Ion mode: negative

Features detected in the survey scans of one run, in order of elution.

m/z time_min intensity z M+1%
328.188 4.50 5.8e6 1 18
301.119 4.50 4.5e6 1 21
869.416 4.50 1.5e6 1 46
362.172 4.50 1.4e6 - -
581.225 4.50 1.2e6 1 32
177.019 4.51 3.2e6 1 9
251.056 4.51 9.5e5 - -
924.483 4.52 6.3e6 1 52
144.045 4.52 5.1e6 1 9
439.292 4.52 1.9e6 1 23
566.283 4.52 4.4e6 1 28
599.319 4.52 4.4e6 1 32
257.151 4.52 1.6e6 - -
687.419 4.52 1.1e6 1 41
726.351 4.52 1.1e6 1 40
343.082 4.52 8.6e5 - -
179.071 4.53 2.3e6 - -
193.050 4.53 1.7e6 - -
149.060 4.53 1.6e6 - -
772.336 4.53 8.9e5 - -
629.257 4.54 2.4e6 1 40
273.171 4.55 9.1e5 - -
504.258 4.55 8.9e5 - -
714.311 4.56 1.2e6 1 28
170.118 4.56 1.2e6 - -
374.172 4.56 5.9e6 1 21
673.362 4.56 1.5e6 1 34
195.066 4.57 9.0e5 - -
547.208 4.58 2.8e6 1 27
704.318 4.58 2.2e6 1 42
483.246 4.58 1.6e6 - -
259.119 4.58 1.5e6 - -
498.330 4.58 1.4e6 - -
543.213 4.59 5.3e6 1 25
669.310 4.59 2.7e6 1 44
228.088 4.59 2.5e6 - -
837.400 4.59 2.4e6 1 44
339.069 4.59 1.5e6 - -
584.238 4.59 9.9e5 - -
414.188 4.59 8.6e5 - -
609.289 4.60 3.4e6 1 27
765.415 4.60 9.5e5 - -
485.244 4.60 8.6e5 - -
603.279 4.60 8.4e5 - -
469.230 4.61 2.2e6 - -
625.336 4.61 1.5e6 - -
311.161 4.61 1.2e6 - -
325.141 4.61 8.8e5 - -
595.241 4.62 5.1e6 1 34
398.193 4.62 1.3e6 - -
804.394 4.62 1.0e6 1 56
876.448 4.62 8.4e5 - -
482.262 4.63 6.9e6 1 24
999.496 4.63 2.9e6 - -
501.202 4.63 1.7e6 - -
441.236 4.63 1.4e6 - -
534.293 4.63 1.2e6 1 31
918.446 4.64 6.5e6 1 54
530.299 4.64 8.9e5 - -
437.241 4.65 3.5e6 1 23
558.314 4.65 1.0e6 - -
291.051 4.65 2.0e6 - -
671.307 4.65 1.8e6 1 31
920.470 4.65 1.7e6 1 49
175.097 4.65 1.2e6 - -
558.259 4.65 8.6e5 - -
278.104 4.66 2.5e6 1 17
158.924 4.66 2.2e6 - -
940.501 4.66 1.2e6 1 52
1020.466 4.66 9.1e5 1 49
293.067 4.66 8.6e5 - -
600.351 4.67 2.5e6 1 42
1016.906 4.67 1.6e6 2 101
345.062 4.67 1.1e6 - -
488.207 4.67 1.1e6 - -
262.072 4.67 9.1e5 - -
363.073 4.68 1.4e6 - -
692.399 4.69 1.9e6 1 45
787.356 4.69 1.8e6 1 47
290.107 4.69 1.2e6 - -
570.259 4.69 1.1e6 - -
411.225 4.69 5.7e6 1 22
900.448 4.69 1.6e6 1 64
400.209 4.69 1.4e6 - -
301.177 4.69 1.4e6 - -
416.266 4.69 1.3e6 - -
354.167 4.69 1.3e6 - -
239.129 4.70 3.3e6 1 15
751.326 4.70 8.3e5 2 94
654.299 4.71 2.4e6 1 42
600.268 4.71 1.9e6 1 28
393.177 4.71 1.2e6 - -
752.294 4.71 8.4e5 1 45
588.271 4.72 3.7e6 1 34
862.341 4.72 8.8e5 1 38
603.269 4.73 2.2e6 1 36
487.223 4.73 1.7e6 1 29
515.218 4.73 5.5e6 1 25
693.325 4.73 5.4e6 1 41
261.134 4.73 2.2e6 - -
